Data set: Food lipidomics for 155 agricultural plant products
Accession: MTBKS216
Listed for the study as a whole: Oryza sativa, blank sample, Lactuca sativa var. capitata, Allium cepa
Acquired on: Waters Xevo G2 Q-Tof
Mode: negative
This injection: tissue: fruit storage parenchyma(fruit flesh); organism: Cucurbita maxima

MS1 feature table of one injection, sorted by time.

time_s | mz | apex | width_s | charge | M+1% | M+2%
328 | 867.636 | 5.3e2 | 1 | - | - | -
328 | 908.562 | 4.5e2 | 3 | - | - | -
328 | 219.844 | 3.3e2 | 3 | - | - | -
328 | 182.843 | 2.4e2 | 3 | - | - | -
328 | 968.593 | 5.8e2 | 2 | - | - | -
328 | 322.719 | 3.3e2 | 3 | - | - | -
328 | 221.844 | 3.3e2 | 6 | - | - | -
328 | 783.560 | 3.6e2 | 3 | - | - | -
328 | 845.610 | 2.0e2 | 1 | - | - | -
329 | 909.576 | 3.9e2 | 2 | - | - | -
329 | 784.592 | 2.5e2 | 2 | - | - | -
329 | 106.042 | 3.1e2 | 6 | - | - | -
329 | 898.613 | 2.0e2 | 2 | - | - | -
329 | 697.476 | 4.4e2 | 2 | - | - | -
329 | 804.575 | 4.0e2 | 4 | - | - | -
329 | 802.566 | 2.7e2 | 2 | - | - | -
330 | 857.607 | 5.3e2 | 5 | - | - | -
330 | 857.693 | 4.4e2 | 3 | - | - | -
330 | 123.056 | 2.2e2 | 2 | - | - | -
330 | 1071.731 | 5.6e2 | 3 | - | - | -
330 | 872.620 | 3.6e2 | 1 | - | - | -
330 | 136.053 | 3.1e2 | 2 | - | - | -
330 | 897.607 | 6.3e2 | 3 | - | - | -
330 | 109.037 | 5.1e2 | 2 | - | - | -
330 | 956.675 | 2.9e2 | 2 | - | - | -
330 | 182.834 | 2.4e2 | 2 | - | - | -
330 | 698.490 | 2.3e2 | 2 | - | - | -
330 | 767.416 | 5.2e2 | 4 | - | - | -
331 | 109.046 | 3.2e2 | 1 | - | - | -
331 | 826.557 | 2.6e2 | 3 | - | - | -
331 | 795.580 | 2.5e2 | 2 | - | - | -
331 | 695.469 | 5.8e2 | 1 | 1 | 45 | -
331 | 882.636 | 2.9e2 | 3 | - | - | -
331 | 857.681 | 4.9e2 | 2 | - | - | -
331 | 843.617 | 2.3e2 | 4 | - | - | -
331 | 134.037 | 2.1e2 | 4 | - | - | -
331 | 219.842 | 4.5e2 | 1 | - | - | -
331 | 908.571 | 3.4e2 | 2 | - | - | -
332 | 697.490 | 3.3e2 | 2 | - | - | -
332 | 106.038 | 2.6e2 | 3 | - | - | -
332 | 830.590 | 2.6e2 | 1 | - | - | -
332 | 812.601 | 4.4e2 | 3 | - | - | -
332 | 937.537 | 4.4e2 | 3 | 1 | 92 | 63
332 | 142.881 | 4.4e2 | 1 | - | - | -
332 | 802.552 | 2.4e2 | 3 | - | - | -
332 | 894.655 | 4.2e2 | 3 | - | - | -
332 | 896.576 | 4.1e2 | 2 | - | - | -
332 | 802.567 | 3.6e2 | 6 | - | - | -
332 | 162.840 | 2.6e2 | 2 | - | - | -
332 | 854.580 | 2.4e2 | 2 | - | - | -
333 | 878.595 | 4.3e2 | 1 | - | - | -
333 | 531.442 | 4.2e2 | 2 | - | - | -
333 | 169.874 | 3.8e2 | 1 | - | - | -
333 | 842.591 | 5.6e2 | 8 | - | - | -
333 | 840.586 | 2.9e2 | 2 | - | - | -
333 | 783.581 | 4.4e2 | 1 | - | - | -
333 | 199.803 | 3.9e2 | 5 | - | - | -
333 | 160.844 | 2.2e2 | 3 | - | - | -
333 | 866.598 | 2.0e2 | 3 | - | - | -
333 | 322.710 | 2.3e2 | 3 | - | - | -
334 | 195.813 | 6.4e2 | 5 | - | - | -
334 | 142.884 | 3.5e2 | 2 | - | - | -
334 | 789.392 | 3.2e2 | 2 | - | - | -
334 | 791.420 | 3.1e2 | 1 | - | - | -
334 | 883.629 | 2.6e2 | 2 | - | - | -
334 | 896.561 | 3.1e2 | 3 | - | - | -
334 | 694.450 | 5.2e2 | 3 | - | - | -
334 | 121.029 | 2.1e2 | 2 | - | - | -
334 | 938.532 | 2.7e2 | 5 | - | - | -
334 | 137.010 | 1.9e2 | 3 | - | - | -
335 | 844.611 | 4.2e2 | 3 | - | - | -
335 | 769.447 | 3.0e2 | 2 | - | - | -
335 | 698.486 | 2.4e2 | 3 | - | - | -
335 | 840.568 | 2.3e2 | 3 | - | - | -
335 | 870.634 | 6.2e2 | 2 | - | - | -
335 | 694.459 | 4.5e2 | 9 | - | - | -
335 | 800.542 | 4.1e2 | 3 | - | - | -
335 | 908.587 | 2.3e2 | 4 | - | - | -
335 | 531.450 | 2.2e2 | 2 | - | - | -
335 | 627.561 | 2.9e2 | 1 | - | - | -
335 | 216.908 | 2.5e2 | 3 | - | - | -
336 | 695.462 | 5.3e2 | 3 | - | - | -
336 | 737.425 | 4.2e2 | 2 | - | - | -
336 | 937.535 | 3.5e2 | 3 | - | - | -
336 | 182.838 | 2.7e2 | 3 | - | - | -
336 | 828.577 | 1.9e2 | 2 | - | - | -
336 | 110.036 | 1.8e2 | 4 | - | - | -
336 | 830.598 | 2.6e2 | 6 | - | - | -
337 | 654.579 | 6.8e2 | 4 | - | - | -
337 | 672.473 | 4.4e2 | 5 | - | - | -
337 | 786.598 | 3.8e2 | 4 | - | - | -
337 | 1053.732 | 5.8e2 | 4 | 1 | 82 | 34
337 | 1026.737 | 4.3e2 | 3 | - | - | -
337 | 804.579 | 2.8e2 | 2 | - | - | -
337 | 911.666 | 2.3e2 | 5 | - | - | -
338 | 1054.731 | 5.4e2 | 4 | 1 | 37 | -
338 | 627.559 | 2.4e2 | 3 | - | - | -
338 | 112.999 | 2.2e2 | 3 | - | - | -
338 | 934.606 | 2.0e2 | 5 | - | - | -
338 | 698.620 | 1.9e2 | 2 | - | - | -
